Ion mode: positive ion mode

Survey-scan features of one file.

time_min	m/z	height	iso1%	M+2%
17.91	151.956	1.4e1	-	-
17.91	116.977	7.1e0	-	-
17.92	184.975	3.9e1	-	-
17.92	301.883	3.5e1	-	-
17.92	102.019	2.8e1	-	-
17.92	260.870	2.6e1	-	-
17.92	160.961	1.1e1	-	-
17.93	200.994	2.1e1	-	-
17.94	115.971	3.6e1	-	-
17.94	180.995	1.8e1	-	-
17.94	109.026	1.8e1	-	-
17.94	183.986	1.6e1	-	-
17.94	294.844	1.2e1	-	-
17.94	408.770	5.7e1	-	-
17.94	145.933	5.0e1	-	-
17.94	156.971	4.8e1	-	-
17.94	304.880	3.5e1	-	-
17.94	165.982	2.2e1	-	-
17.94	143.042	2.0e1	-	-
17.95	131.971	2.3e1	-	-
17.95	243.884	1.7e1	-	-
17.95	127.459	1.6e1	-	-
17.95	136.464	1.6e1	-	-
17.95	376.772	1.3e1	-	-
17.95	214.895	1.3e1	-	-
17.97	185.917	2.1e1	-	-
17.97	318.784	1.4e1	-	-
17.97	187.961	1.4e1	-	-
17.97	109.969	7.1e0	-	-
17.98	110.525	4.2e1	-	-
17.98	206.432	1.3e1	-	-
17.98	244.867	1.3e1	-	-
17.99	130.014	2.6e1	-	-
17.99	210.923	2.4e1	-	-
17.99	334.855	5.4e1	-	-
17.99	144.988	3.1e1	-	-
17.99	236.938	2.4e1	-	-
17.99	127.969	1.6e1	-	-
17.99	125.969	1.5e1	-	-
18.00	144.985	3.0e1	-	-
18.00	350.852	2.0e1	-	-
18.00	163.988	1.7e1	-	-
18.01	305.859	4.4e1	-	-
18.01	183.983	2.1e1	-	-
18.01	572.641	1.9e1	-	-
18.02	259.876	3.2e1	-	-
18.02	133.973	1.7e1	-	-
18.03	310.837	3.9e1	-	-
18.03	263.859	2.6e1	-	-
18.03	225.893	1.8e1	-	-
18.03	134.478	1.6e1	-	-
18.03	191.927	1.1e1	-	-
18.04	309.833	2.5e1	-	-
18.04	358.802	1.2e1	-	-
18.05	112.022	2.8e1	-	-
18.05	219.922	9.1e0	-	-
18.05	421.777	9.1e0	-	-
18.05	385.804	3.6e1	-	-
18.05	125.975	1.1e1	-	-
18.05	129.952	9.1e0	-	-
18.06	414.727	4.6e1	-	-
18.06	288.880	1.1e1	-	-
18.06	113.019	6.1e0	-	-
18.07	303.872	2.8e1	-	-
18.08	183.987	1.7e1	-	-
18.08	138.988	9.7e0	-	-
18.08	218.862	9.1e0	-	-
18.09	335.845	9.1e0	-	-
18.10	291.849	1.8e1	-	-
18.10	153.945	1.3e1	-	-
18.10	138.998	9.1e0	-	-
18.10	420.765	9.1e0	-	-
18.10	275.878	4.2e1	-	-
18.10	165.448	3.5e1	-	-
18.10	260.870	1.9e1	-	-
18.10	223.910	1.5e1	-	-
18.10	527.660	1.2e1	-	-
18.10	131.927	1.2e1	-	-
18.10	186.420	7.1e0	-	-
18.11	423.758	9.1e0	-	-
18.11	124.962	7.1e0	-	-
18.12	293.836	4.3e1	-	-
18.12	140.997	1.2e1	-	-
18.13	304.883	1.8e1	-	-
18.14	100.513	1.9e1	-	-
18.14	453.752	1.8e1	-	-
18.14	136.466	1.0e1	-	-
18.15	112.018	2.1e1	-	-
18.15	247.930	1.9e1	-	-
18.15	140.959	1.4e1	-	-
18.15	176.979	7.1e0	-	-
18.15	104.962	7.1e0	-	-
18.15	129.958	6.1e0	-	-
18.16	108.967	1.4e1	-	-
18.16	130.016	8.9e0	-	-
18.16	509.694	1.8e1	-	-
18.16	110.970	7.1e0	-	-
18.16	139.030	6.4e0	-	-
18.18	165.452	3.3e1	-	-
18.18	244.864	2.2e1	-	-
